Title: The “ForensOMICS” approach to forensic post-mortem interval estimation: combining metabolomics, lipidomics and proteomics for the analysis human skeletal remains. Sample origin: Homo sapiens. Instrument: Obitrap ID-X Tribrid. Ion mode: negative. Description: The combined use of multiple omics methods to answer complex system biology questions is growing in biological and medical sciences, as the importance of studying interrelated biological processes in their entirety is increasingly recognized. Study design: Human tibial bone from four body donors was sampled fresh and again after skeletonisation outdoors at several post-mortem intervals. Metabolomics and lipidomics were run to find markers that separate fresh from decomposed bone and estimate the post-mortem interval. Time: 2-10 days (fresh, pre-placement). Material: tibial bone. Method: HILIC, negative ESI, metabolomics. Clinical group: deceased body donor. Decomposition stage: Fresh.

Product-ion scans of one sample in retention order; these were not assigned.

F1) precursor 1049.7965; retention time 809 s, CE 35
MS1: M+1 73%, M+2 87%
111.101:53 179.139:88 209.239:86 291.863:93 507.698:100

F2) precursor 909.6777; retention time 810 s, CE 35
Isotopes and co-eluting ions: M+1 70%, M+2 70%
102.064:47 117.952:49 124.835:94 298.334:84 501.252:83 521.321:86 603.413:78 620.359:100

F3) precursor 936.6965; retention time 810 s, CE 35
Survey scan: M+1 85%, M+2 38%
100.943:46 103.874:47 110.068:48 114.139:45 115.131:48 119.007:61 120.081:63 170.951:58 184.185:64 199.039:75 403.430:77 429.162:88 506.063:90 534.058:100 708.874:84

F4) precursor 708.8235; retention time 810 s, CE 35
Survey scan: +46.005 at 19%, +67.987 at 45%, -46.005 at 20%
164.927:90 167.157:30 174.956:100 232.914:63 236.276:31 368.888:46 508.474:34 598.822:31

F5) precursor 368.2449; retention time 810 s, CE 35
74.941:37 140.980:43 188.030:42 199.045:49 224.076:81 245.181:40 324.092:100

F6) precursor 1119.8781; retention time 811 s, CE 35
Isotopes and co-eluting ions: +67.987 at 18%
138.958:4 190.012:5 247.988:5 251.185:4 259.760:6 262.146:4 313.819:5 336.303:6 408.991:5 438.772:5 936.449:7 941.780:100 1055.865:8

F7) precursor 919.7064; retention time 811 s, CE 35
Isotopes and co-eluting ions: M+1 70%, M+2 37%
593.044:1 610.508:3 628.518:1 741.604:22 742.606:100 760.618:2 874.702:35

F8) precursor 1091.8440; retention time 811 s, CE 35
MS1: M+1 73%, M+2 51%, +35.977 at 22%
124.137:54 171.957:65 490.523:82 601.341:79 642.190:94 711.992:79 872.377:82 1046.356:100

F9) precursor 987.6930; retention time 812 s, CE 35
112.985:5 120.130:1 122.149:1 147.114:2 159.006:2 184.170:2 190.773:2 213.984:2 330.245:2 617.567:2 739.643:2 823.584:2 923.769:4 941.780:100

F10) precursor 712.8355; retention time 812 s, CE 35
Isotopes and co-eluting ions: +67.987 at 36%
174.956:81 235.062:18 254.218:15 271.104:14 304.915:100 372.900:27 440.890:19 448.016:15 546.273:18

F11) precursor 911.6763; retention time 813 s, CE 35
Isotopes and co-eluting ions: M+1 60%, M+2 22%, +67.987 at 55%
108.924:64 111.935:62 129.078:79 208.101:94 237.895:82 245.810:89 374.865:100

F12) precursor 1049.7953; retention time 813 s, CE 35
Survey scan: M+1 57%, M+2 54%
106.958:78 121.116:64 162.162:74 243.983:100

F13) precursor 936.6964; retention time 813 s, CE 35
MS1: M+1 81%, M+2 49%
107.006:77 132.956:71 144.116:72 156.834:69 288.721:100 517.875:93 529.226:85 555.815:98 568.725:91

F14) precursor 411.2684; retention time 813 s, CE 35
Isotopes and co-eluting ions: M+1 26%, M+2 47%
78.918:100 90.024:44 118.076:40 152.837:42 154.900:40 375.804:39

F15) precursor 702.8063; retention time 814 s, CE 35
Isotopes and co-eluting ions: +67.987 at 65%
95.955:40 135.934:41 163.802:49 164.927:53 174.956:77 294.884:90 304.913:100 385.174:49 405.230:48 430.094:45 465.426:45 635.656:44

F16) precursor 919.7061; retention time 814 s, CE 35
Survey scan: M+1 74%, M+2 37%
410.106:1 609.509:1 610.509:3 627.519:1 628.519:2 741.605:21 742.607:100 744.256:1 760.615:1 874.703:42

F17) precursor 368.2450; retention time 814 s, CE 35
67.911:25 106.916:29 166.142:28 211.946:28 224.076:77 296.096:53 324.092:100

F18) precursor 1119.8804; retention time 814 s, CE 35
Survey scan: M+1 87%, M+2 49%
182.968:5 202.224:5 259.237:5 436.343:6 710.515:6 717.625:6 941.780:100 993.169:6 1055.869:11

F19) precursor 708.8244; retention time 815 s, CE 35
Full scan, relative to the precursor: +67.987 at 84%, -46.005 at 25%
124.892:29 164.927:63 168.931:26 174.956:100 187.098:25 201.076:27 201.820:29 213.986:26 218.032:27 232.915:32 242.943:34 361.815:29 367.205:31 368.890:51 543.049:29 674.039:31 684.693:28

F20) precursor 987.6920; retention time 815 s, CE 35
112.985:4 245.734:2 387.892:2 544.554:2 941.779:100

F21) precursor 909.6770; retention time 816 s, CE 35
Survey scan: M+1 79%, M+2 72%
99.036:45 144.939:75 150.101:61 205.162:72 215.206:78 289.844:77 312.662:88 354.050:87 445.324:85 829.944:100

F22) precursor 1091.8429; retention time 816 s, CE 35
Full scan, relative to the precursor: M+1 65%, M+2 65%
107.905:56 145.855:74 171.074:87 243.852:88 429.420:79 508.182:88 983.775:100

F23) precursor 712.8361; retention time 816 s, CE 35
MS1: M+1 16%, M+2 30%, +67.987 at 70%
85.929:12 107.094:17 134.066:12 154.843:12 174.956:73 296.199:12 304.914:100 372.901:19 404.679:14 424.428:13 440.890:21 522.494:13 621.299:12 692.366:19

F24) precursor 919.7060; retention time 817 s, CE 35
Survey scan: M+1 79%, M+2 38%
543.584:1 601.449:1 610.511:3 627.515:1 628.522:2 661.704:1 741.605:22 741.673:2 742.607:100 760.616:1 803.874:1 874.703:47

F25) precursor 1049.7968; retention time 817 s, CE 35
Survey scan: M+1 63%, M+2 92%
107.953:52 125.094:49 125.876:46 148.896:54 166.008:53 176.141:69 225.961:63 297.920:73 512.592:75 541.548:100 930.082:74

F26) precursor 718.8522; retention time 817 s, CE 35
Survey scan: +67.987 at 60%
82.964:18 85.929:18 93.998:19 107.022:25 124.833:18 141.162:22 151.920:17 164.185:17 164.999:22 174.956:100 190.878:17 200.104:16 242.943:41 260.926:19 280.986:19 304.916:21 378.921:39 403.347:19 452.114:23 469.513:19 672.362:29

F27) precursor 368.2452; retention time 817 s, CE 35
97.036:23 105.022:25 199.045:40 224.076:27 297.877:28 315.080:29 324.091:100

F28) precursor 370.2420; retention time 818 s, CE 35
61.013:48 68.995:79 76.932:55 84.979:47 112.985:100 130.137:48 227.939:44 257.804:58 340.923:59

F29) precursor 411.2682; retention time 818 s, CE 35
78.918:100 128.050:27 136.050:27 139.172:25 237.765:25 264.702:26 307.123:23 312.223:23

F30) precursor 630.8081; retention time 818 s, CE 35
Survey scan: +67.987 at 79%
100.981:40 106.899:36 139.099:42 154.898:62 164.926:100 192.117:46 212.035:41 217.992:43 222.230:41 232.913:55 269.941:51 283.953:51 358.859:34 494.308:41

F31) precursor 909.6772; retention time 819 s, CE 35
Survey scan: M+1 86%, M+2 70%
107.063:65 124.138:57 170.878:62 205.086:77 742.606:100

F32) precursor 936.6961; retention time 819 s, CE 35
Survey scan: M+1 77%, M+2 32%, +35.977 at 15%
112.876:59 157.137:59 160.200:64 219.831:63 369.091:100 605.534:74 651.514:83 764.044:80

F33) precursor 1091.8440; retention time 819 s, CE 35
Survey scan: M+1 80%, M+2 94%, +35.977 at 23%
107.097:50 343.842:94 355.816:83 373.047:100 389.129:77 564.878:96 614.015:100 663.506:82 824.321:96 913.529:93

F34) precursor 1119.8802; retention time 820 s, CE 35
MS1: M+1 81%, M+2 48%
116.869:3 124.910:3 158.894:3 162.910:3 237.112:4 265.936:4 484.366:5 941.780:100 1048.095:5

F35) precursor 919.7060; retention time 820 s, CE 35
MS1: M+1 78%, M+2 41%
124.853:1 298.717:1 369.757:1 424.330:1 610.506:2 647.866:1 733.989:1 741.605:24 742.607:100 811.990:1 839.177:1 874.703:48

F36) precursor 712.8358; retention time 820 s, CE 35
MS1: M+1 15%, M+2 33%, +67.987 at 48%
106.978:15 146.961:12 174.956:81 210.188:14 218.788:11 271.831:11 287.189:12 304.915:100 320.759:13 372.900:21 440.888:18 564.245:14

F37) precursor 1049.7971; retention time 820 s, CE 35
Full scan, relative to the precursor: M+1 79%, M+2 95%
186.966:66 240.846:82 240.948:79 614.999:92 906.829:88 941.127:92 963.419:100

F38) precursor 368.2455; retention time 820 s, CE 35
65.960:40 71.893:40 224.076:99 246.059:41 296.097:77 324.091:100 360.826:52

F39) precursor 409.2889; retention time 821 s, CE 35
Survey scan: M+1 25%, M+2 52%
103.940:89 107.123:98 137.127:85 158.921:94 169.040:94 221.036:100

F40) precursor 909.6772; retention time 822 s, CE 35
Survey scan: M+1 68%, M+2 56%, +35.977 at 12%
95.051:44 99.947:40 180.910:63 183.894:61 221.808:100 243.993:70 314.151:98 370.198:69 604.859:86 643.399:79

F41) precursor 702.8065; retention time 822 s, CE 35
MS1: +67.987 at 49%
92.092:30 164.927:35 174.956:47 224.841:35 294.885:39 304.915:100 319.176:23 358.003:25 362.968:26 430.860:51 475.356:25 480.216:28

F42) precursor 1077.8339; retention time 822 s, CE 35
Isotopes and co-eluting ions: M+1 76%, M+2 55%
166.957:5 172.902:5 243.960:6 266.983:7 941.780:100 976.949:6 1013.815:11

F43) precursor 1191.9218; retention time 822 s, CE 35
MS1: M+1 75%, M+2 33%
147.016:15 209.055:16 289.351:16 392.147:16 593.322:18 599.626:16 684.471:17 775.438:21 930.316:18 997.790:19 1013.818:96 1055.868:100

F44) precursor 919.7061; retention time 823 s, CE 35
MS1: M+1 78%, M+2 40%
482.982:1 511.389:1 609.511:1 610.512:3 628.521:1 712.565:1 741.604:18 742.607:100 760.617:1 874.703:42

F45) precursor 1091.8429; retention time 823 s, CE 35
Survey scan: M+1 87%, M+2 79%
115.959:70 140.111:66 323.871:79 340.145:76 700.426:93 854.924:95 986.513:100

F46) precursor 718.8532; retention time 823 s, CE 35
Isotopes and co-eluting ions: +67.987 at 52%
84.984:19 118.153:20 174.956:100 179.805:19 242.944:66 253.857:20 263.301:20 310.931:31 378.919:46 538.896:19 644.430:24 659.296:21

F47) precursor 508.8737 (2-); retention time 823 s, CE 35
107.013:2 120.653:2 141.351:3 142.986:2 146.960:4 159.680:3 166.951:2 173.406:57 174.094:3 174.955:50 184.654:2 304.912:100 372.900:8 815.904:3

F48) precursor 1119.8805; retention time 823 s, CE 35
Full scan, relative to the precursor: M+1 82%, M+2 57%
106.965:5 109.058:6 276.190:8 309.208:9 371.314:7 531.167:7 941.784:26 942.783:100 962.603:10 1056.861:8 1106.588:8

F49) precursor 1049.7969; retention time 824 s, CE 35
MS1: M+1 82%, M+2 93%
115.985:41 124.857:62 133.841:61 281.292:70 524.023:100 547.238:77 881.856:82

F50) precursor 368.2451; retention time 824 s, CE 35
74.951:27 97.981:24 109.971:23 183.049:31 199.046:29 235.778:26 275.168:24 296.097:46 324.091:100 325.306:33

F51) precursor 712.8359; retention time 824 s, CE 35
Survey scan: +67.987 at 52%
97.981:13 174.956:59 178.209:12 304.914:100 307.167:13 318.013:11 372.901:21 407.917:11 416.696:12 440.890:32 602.792:13

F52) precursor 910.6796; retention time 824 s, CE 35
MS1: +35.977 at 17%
95.035:51 96.017:47 98.000:46 99.028:43 107.046:77 110.005:53 138.918:59 166.052:74 257.743:84 262.328:73 301.736:73 352.053:80 375.653:100 796.037:84

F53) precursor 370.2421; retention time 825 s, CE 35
68.995:69 79.886:51 92.896:52 112.985:100 115.002:52 131.823:63 136.930:48 143.110:52 150.888:46 155.202:47 218.154:51 219.134:56 228.273:61 258.290:53 363.171:65 367.227:58

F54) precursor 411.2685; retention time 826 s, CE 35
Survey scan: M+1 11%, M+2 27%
78.918:100 104.034:46 174.049:52 227.875:45 365.664:49

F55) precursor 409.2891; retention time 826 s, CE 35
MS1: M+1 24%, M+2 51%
70.161:14 73.127:13 74.301:14 80.589:13 87.256:13 173.404:100 273.488:14 285.687:13 329.270:15 369.511:14 393.729:14

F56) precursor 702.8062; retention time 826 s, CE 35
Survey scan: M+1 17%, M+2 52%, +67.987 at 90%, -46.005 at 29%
107.127:32 124.956:29 164.927:47 174.956:100 228.821:29 229.200:32 266.864:32 294.885:65 304.914:82 465.007:39 620.205:35

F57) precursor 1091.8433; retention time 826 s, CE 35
104.932:58 107.080:70 124.898:74 136.103:59 351.209:99 576.068:100 744.982:90 875.988:97

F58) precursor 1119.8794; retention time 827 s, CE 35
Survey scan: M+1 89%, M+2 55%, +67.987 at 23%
124.896:5 250.221:6 267.274:5 669.369:6 732.208:7 941.780:100 1055.871:8

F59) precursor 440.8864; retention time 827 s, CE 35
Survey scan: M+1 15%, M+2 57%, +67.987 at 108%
126.104:5 131.975:4 146.042:4 146.960:37 174.955:100 304.912:91 309.802:6

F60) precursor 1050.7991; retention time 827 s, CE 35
113.947:46 115.034:53 116.098:47 155.023:58 273.729:83 283.346:63 404.389:75 637.311:72 691.787:76 761.067:76 907.129:100 943.363:81

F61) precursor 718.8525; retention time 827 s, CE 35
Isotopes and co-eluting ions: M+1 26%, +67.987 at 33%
95.013:17 97.039:16 110.933:20 146.961:26 174.956:100 185.169:18 242.943:40 295.783:17 310.930:34 378.919:31 499.263:18 625.784:20 659.884:19

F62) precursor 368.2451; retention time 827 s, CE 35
91.065:25 177.829:26 199.870:29 224.076:50 296.097:69 305.148:29 324.091:100

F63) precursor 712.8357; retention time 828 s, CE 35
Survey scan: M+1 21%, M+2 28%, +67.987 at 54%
174.956:89 209.886:17 215.806:17 304.915:100 327.842:18 340.223:20 418.390:18 588.170:19
